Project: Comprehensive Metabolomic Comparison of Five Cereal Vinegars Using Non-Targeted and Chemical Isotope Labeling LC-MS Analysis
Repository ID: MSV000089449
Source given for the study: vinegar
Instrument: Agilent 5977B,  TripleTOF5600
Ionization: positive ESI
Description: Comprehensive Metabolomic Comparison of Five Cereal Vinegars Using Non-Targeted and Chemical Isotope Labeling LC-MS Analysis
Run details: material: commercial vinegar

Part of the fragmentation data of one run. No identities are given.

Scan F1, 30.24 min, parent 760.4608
peaks = [(73.0667, 8), (147.0642, 17), (147.0996, 17), (207.0253, 20), (281.0506, 100), (282.0364, 23), (282.0607, 23), (283.0564, 8), (357.0683, 40), (416.0544, 28), (505.1263, 31), (743.4071, 25), (743.4330, 63)]

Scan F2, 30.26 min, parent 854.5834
peaks = [(147.0962, 8), (147.1048, 5), (149.0757, 4), (209.1109, 4), (221.1345, 9), (247.2088, 5), (271.1505, 16), (277.1711, 6), (295.1794, 5), (367.2353, 8), (453.3115, 5), (837.5464, 100), (837.5900, 15), (837.6229, 4), (854.5826, 57)]

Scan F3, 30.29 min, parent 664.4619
peaks = [(75.0459, 9), (131.0741, 13), (133.0798, 5), (149.0815, 20), (159.0779, 5), (221.1356, 28), (227.1210, 23), (247.2049, 14), (283.1492, 12), (291.2354, 10), (409.2868, 10), (481.3466, 10), (481.3672, 10), (647.3884, 6), (647.4385, 100)]

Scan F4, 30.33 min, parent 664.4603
peaks = [(89.0599, 5), (101.0586, 30), (147.0816, 5), (149.0811, 53), (165.0916, 10), (221.1433, 24), (227.1176, 22), (265.1379, 4), (283.1585, 14), (291.2366, 44), (481.3388, 36), (481.3651, 24), (647.3877, 21), (647.4278, 100)]

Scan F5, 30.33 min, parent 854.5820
peaks = [(147.1003, 11), (203.1285, 10), (205.1064, 4), (271.1563, 13), (295.1633, 6), (327.1716, 9), (367.2212, 13), (745.4581, 7), (745.5063, 4), (837.5554, 100), (854.5807, 72)]

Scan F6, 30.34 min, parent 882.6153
peaks = [(121.0635, 5), (147.0979, 3), (147.1032, 6), (203.1191, 3), (453.3228, 2), (525.3597, 5), (745.5082, 6), (837.5387, 18), (837.5734, 18), (882.6273, 100)]

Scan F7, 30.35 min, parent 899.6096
peaks = [(147.1061, 8), (185.1283, 3), (203.1272, 6), (291.2320, 6), (367.2353, 6), (441.3172, 21), (570.4130, 4), (790.5377, 5), (790.5563, 2), (882.5213, 19), (882.5673, 46), (882.6092, 56), (899.6132, 100)]

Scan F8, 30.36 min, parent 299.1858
peaks = [(73.0475, 10), (192.9997, 20), (250.9855, 41), (265.0178, 32), (267.0169, 37), (283.0501, 100), (284.1503, 14)]

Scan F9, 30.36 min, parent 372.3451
peaks = [(73.0484, 23), (74.0524, 8), (129.0560, 6), (130.0522, 10), (133.0125, 5), (191.0099, 12), (208.0327, 7), (210.0164, 5), (222.9365, 7), (223.9377, 14), (248.9853, 7), (249.9896, 13), (250.9678, 39), (251.9677, 51), (266.0223, 36), (266.9977, 34), (268.0013, 100), (282.0515, 35), (319.2914, 8), (355.1011, 4), (356.0530, 7), (356.0655, 39)]

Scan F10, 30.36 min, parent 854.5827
peaks = [(147.0941, 8), (147.1089, 7), (165.0868, 11), (189.1295, 6), (223.1153, 9), (227.1250, 4), (271.1586, 18), (295.1872, 5), (327.1720, 5), (347.2426, 8), (367.2004, 8), (367.2342, 5), (397.3053, 11), (435.3363, 12), (453.3092, 6), (525.3694, 22), (745.5004, 8), (837.5240, 48), (837.5681, 100)]

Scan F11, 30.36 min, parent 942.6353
peaks = [(73.0678, 3), (147.0993, 5), (925.5814, 42), (925.6047, 4), (925.6349, 29), (942.6353, 100)]

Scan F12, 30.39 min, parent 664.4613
peaks = [(75.0464, 18), (101.0584, 6), (121.0646, 7), (131.0706, 10), (149.0810, 34), (149.0958, 17), (165.0907, 10), (175.1174, 18), (221.1278, 6), (221.1395, 22), (227.1247, 26), (265.1311, 7), (283.1554, 18), (291.2265, 22), (291.2428, 15), (355.2049, 11), (409.2870, 6), (481.3419, 10), (481.3651, 16), (647.4089, 19), (647.4354, 100)]

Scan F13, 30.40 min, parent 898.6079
peaks = [(73.0611, 5), (131.0692, 4), (147.1005, 13), (291.2325, 10), (315.1846, 17), (367.2234, 10), (367.2375, 6), (441.3195, 6), (569.4056, 5), (881.5771, 81), (898.6052, 100)]

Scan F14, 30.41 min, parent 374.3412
peaks = [(73.0455, 45), (251.9561, 37), (252.9684, 84), (268.0254, 10), (268.9966, 29), (269.0064, 10), (269.9963, 39), (312.3247, 41), (338.3274, 43), (358.0754, 100)]

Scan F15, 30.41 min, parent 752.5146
peaks = [(75.0470, 3), (101.0671, 5), (131.0677, 4), (149.0784, 20), (189.1102, 3), (221.1338, 16), (291.2220, 7), (291.2340, 10), (315.1732, 8), (371.1938, 8), (441.3289, 8), (497.3476, 14), (569.3984, 17), (735.4263, 4), (735.4556, 34), (735.4946, 44), (735.5204, 28), (752.5081, 100)]

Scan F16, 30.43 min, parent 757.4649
peaks = [(648.3561, 100)]

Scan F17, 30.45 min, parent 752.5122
peaks = [(131.0688, 6), (133.0898, 6), (149.0801, 17), (221.1381, 24), (291.2340, 14), (315.1710, 5), (441.3218, 9), (441.3455, 5), (497.3410, 8), (569.3807, 6), (569.4152, 7), (735.4858, 100), (752.5084, 99)]

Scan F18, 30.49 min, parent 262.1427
peaks = [(70.0684, 7), (103.0594, 11), (173.0802, 14), (187.0945, 15), (187.1090, 15), (203.1301, 11), (205.0759, 11), (232.0953, 49), (246.1091, 100), (247.1145, 34), (247.1282, 4)]

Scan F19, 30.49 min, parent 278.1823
peaks = [(56.9465, 5), (58.0753, 5), (98.9738, 7), (119.0810, 5), (163.1092, 6), (178.0993, 6), (179.1069, 9), (180.1075, 12), (219.1728, 100), (236.1722, 76), (278.1857, 42)]

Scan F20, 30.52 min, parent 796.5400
peaks = [(101.0635, 19), (149.0747, 16), (149.0878, 5), (165.1017, 10), (221.1313, 27), (291.2305, 19), (485.3448, 13), (485.3650, 9), (613.4096, 25), (779.4916, 100), (779.5201, 14), (779.5473, 23)]

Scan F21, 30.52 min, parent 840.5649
peaks = [(101.0656, 12), (121.0698, 17), (149.0769, 5), (259.2141, 25), (657.4628, 20), (823.5122, 100), (837.8521, 45)]

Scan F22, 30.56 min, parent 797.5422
peaks = [(131.0744, 4), (147.0855, 2), (149.0797, 13), (150.0839, 2), (221.1390, 4), (234.1850, 3), (247.1981, 3), (277.2092, 3), (278.2168, 4), (291.2202, 3), (292.2379, 7), (335.2663, 2), (485.3320, 8), (486.3228, 2), (486.3595, 4), (542.3791, 3), (613.4196, 10), (668.3923, 2), (780.4954, 24), (780.5248, 38), (797.5332, 100)]

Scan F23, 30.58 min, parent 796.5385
peaks = [(131.0687, 2), (145.0852, 1), (147.0980, 1), (149.0748, 1), (149.0824, 5), (165.0938, 1), (175.1081, 1), (189.1169, 2), (209.1144, 2), (221.1366, 5), (233.1334, 1), (247.2126, 3), (291.2278, 1), (291.2392, 1), (359.1986, 5), (485.3445, 3), (541.3691, 3), (613.3976, 5), (779.4812, 11), (779.5121, 20), (779.5407, 7), (779.5789, 1), (796.5413, 100)]

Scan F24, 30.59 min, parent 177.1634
peaks = [(55.9341, 92), (56.9413, 13), (56.9679, 4), (56.9754, 4), (57.9359, 25), (59.9307, 56), (67.0578, 9), (72.9395, 99), (77.0425, 19), (79.0535, 10), (84.9589, 15), (90.9066, 31), (94.9005, 100), (98.9760, 21), (117.9312, 36), (128.9485, 18), (135.9299, 10)]

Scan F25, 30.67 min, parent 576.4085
peaks = [(57.0760, 5), (89.0615, 9), (121.0673, 17), (165.0994, 6), (277.2109, 30), (321.2351, 8), (447.2619, 15), (559.3935, 100), (576.4024, 69)]

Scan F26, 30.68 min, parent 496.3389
peaks = [(104.1116, 12), (184.0788, 59), (478.3219, 35), (496.3353, 100)]

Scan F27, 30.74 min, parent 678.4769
peaks = [(73.0698, 5), (89.0646, 2), (101.0586, 6), (147.1014, 17), (291.2401, 3), (569.3660, 5), (661.4569, 20), (661.4755, 41), (678.4772, 100)]

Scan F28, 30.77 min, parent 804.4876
peaks = [(105.0707, 44), (133.0860, 12), (133.0931, 25), (225.1230, 64), (249.1257, 45), (787.4164, 100), (787.4702, 100), (787.4987, 60)]

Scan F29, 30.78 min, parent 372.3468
peaks = [(73.0494, 40), (74.0499, 13), (102.0619, 5), (111.0505, 4), (129.0541, 9), (130.0602, 6), (133.0108, 6), (179.9632, 9), (179.9707, 7), (207.9924, 11), (223.9370, 10), (249.9836, 29), (250.9533, 4), (250.9859, 12), (251.9646, 58), (251.9750, 14), (266.9978, 70), (268.0008, 100), (269.9782, 5), (281.0572, 13), (282.0521, 36), (354.3383, 12), (355.0533, 5), (356.0599, 11), (356.0790, 40), (372.3444, 5)]

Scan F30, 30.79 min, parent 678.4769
peaks = [(57.0361, 6), (145.0916, 6), (147.1005, 35), (371.1975, 5), (661.4527, 100)]
